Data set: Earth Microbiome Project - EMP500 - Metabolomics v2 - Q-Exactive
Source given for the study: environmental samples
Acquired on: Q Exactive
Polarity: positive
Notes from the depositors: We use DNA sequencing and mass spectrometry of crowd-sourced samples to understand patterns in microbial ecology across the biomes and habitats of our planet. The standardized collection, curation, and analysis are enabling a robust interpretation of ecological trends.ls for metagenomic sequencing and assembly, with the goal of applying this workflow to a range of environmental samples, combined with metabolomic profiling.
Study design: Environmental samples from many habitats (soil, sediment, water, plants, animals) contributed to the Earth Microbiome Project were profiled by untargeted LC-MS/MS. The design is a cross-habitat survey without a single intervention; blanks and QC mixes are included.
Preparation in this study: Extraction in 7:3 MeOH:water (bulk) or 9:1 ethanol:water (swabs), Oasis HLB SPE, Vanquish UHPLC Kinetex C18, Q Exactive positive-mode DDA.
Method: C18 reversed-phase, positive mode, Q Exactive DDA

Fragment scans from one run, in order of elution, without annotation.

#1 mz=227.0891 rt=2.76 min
m_z = [69.939, 90.977, 178.049, 179.182, 227.088];
ab = [49, 999, 53, 61, 384];

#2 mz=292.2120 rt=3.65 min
m_z = [260.171];
ab = [999];

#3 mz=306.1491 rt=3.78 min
m_z = [150.043, 174.092, 177.885, 306.148];
ab = [39, 39, 35, 999];

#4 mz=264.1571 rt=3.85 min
m_z = [53.038, 64.073, 88.918];
ab = [740, 740, 999];

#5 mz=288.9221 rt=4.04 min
m_z = [90.977, 220.935, 256.211];
ab = [999, 238, 29];

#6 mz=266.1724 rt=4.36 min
m_z = [59.966, 95.986, 116.931, 225.950, 266.175];
ab = [44, 51, 54, 55, 999];

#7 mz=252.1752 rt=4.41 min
m_z = [200.977, 234.091, 252.175];
ab = [29, 37, 999];

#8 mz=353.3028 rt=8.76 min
m_z = [56.894, 80.948, 90.977, 102.882, 158.964, 213.976, 219.986, 353.303];
ab = [56, 195, 239, 55, 89, 61, 64, 999];

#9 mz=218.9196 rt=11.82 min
m_z = [69.087, 80.948, 82.945, 90.977, 138.149];
ab = [33, 51, 999, 280, 44];

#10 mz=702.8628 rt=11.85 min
m_z = [90.977, 118.083, 158.964, 226.951, 294.939, 295.938, 316.984, 362.926, 502.555];
ab = [512, 16, 527, 999, 51, 18, 17, 151, 17];

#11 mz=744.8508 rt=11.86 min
m_z = [64.978, 90.977, 158.964, 200.952, 226.952, 309.333, 336.927, 404.916, 426.706];
ab = [553, 61, 40, 999, 40, 26, 296, 52, 27];

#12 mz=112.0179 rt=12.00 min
m_z = [59.931, 70.942, 79.996, 88.004, 88.952, 89.002, 97.010, 98.007, 106.963, 107.013];
ab = [11, 999, 14, 34, 723, 630, 15, 279, 191, 12];

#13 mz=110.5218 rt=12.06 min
m_z = [72.937, 77.999, 87.004, 88.004, 90.948, 96.009, 97.009, 99.013, 108.958];
ab = [37, 185, 999, 159, 46, 59, 56, 11, 26];

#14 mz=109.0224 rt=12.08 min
m_z = [51.940, 67.935, 68.943, 72.937, 77.001, 85.945, 86.006, 88.952, 90.948, 95.012, 103.956];
ab = [25, 999, 42, 33, 49, 58, 342, 11, 32, 24, 32];

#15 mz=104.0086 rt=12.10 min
m_z = [58.066, 60.958, 60.987, 62.929, 78.997, 81.015, 97.008, 99.003];
ab = [21, 15, 53, 457, 164, 11, 999, 80];
